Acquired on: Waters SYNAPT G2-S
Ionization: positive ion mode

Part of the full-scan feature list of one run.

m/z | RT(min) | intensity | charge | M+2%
161.0018 | 0.40 | 2.3e3 | - | -
385.3451 | 0.40 | 2.2e3 | - | -
356.2835 | 0.40 | 2.2e3 | - | -
342.2366 | 0.40 | 2.2e3 | - | -
405.6716 | 0.40 | 2.2e3 | - | -
369.2294 | 0.40 | 2.1e3 | - | -
163.1114 | 0.40 | 2.0e3 | - | -
178.6071 | 0.40 | 2.0e3 | - | -
405.7864 | 0.40 | 1.9e3 | - | -
355.0609 | 0.40 | 1.9e3 | - | -
272.2937 | 0.40 | 1.9e3 | - | -
405.3339 | 0.40 | 1.7e3 | - | -
771.0457 | 0.41 | 3.3e4 | 1 | 8
381.2953 | 0.41 | 1.3e4 | 1 | -
383.3789 | 0.41 | 1.3e4 | - | -
443.2656 | 0.41 | 6.6e3 | - | -
384.7637 | 0.41 | 6.4e3 | - | -
163.0379 | 0.41 | 6.0e3 | - | -
384.6818 | 0.41 | 5.6e3 | - | -
675.2573 | 0.41 | 5.5e3 | 1 | -
427.2873 | 0.41 | 4.9e3 | - | -
384.3283 | 0.41 | 4.7e3 | 3 | -
375.2466 | 0.41 | 4.6e3 | - | -
323.2240 | 0.41 | 3.7e3 | - | -
405.2091 | 0.41 | 3.3e3 | - | -
673.1084 | 0.41 | 2.7e3 | - | -
785.0243 | 0.41 | 2.7e3 | - | -
405.1447 | 0.41 | 2.7e3 | 3 | -
403.2780 | 0.41 | 2.5e3 | - | -
405.8148 | 0.41 | 2.5e3 | - | -
371.1650 | 0.41 | 2.3e3 | - | -
405.2386 | 0.41 | 2.2e3 | - | -
257.2471 | 0.41 | 2.2e3 | - | -
358.6412 | 0.41 | 2.1e3 | - | -
389.0309 | 0.43 | 3.2e4 | 1 | -
581.2417 | 0.43 | 3.9e3 | - | -
384.8209 | 0.43 | 3.4e3 | - | -
367.0277 | 0.45 | 4.2e3 | - | -
278.0028 | 0.45 | 3.4e3 | - | -
383.0541 | 0.47 | 1.6e4 | - | -
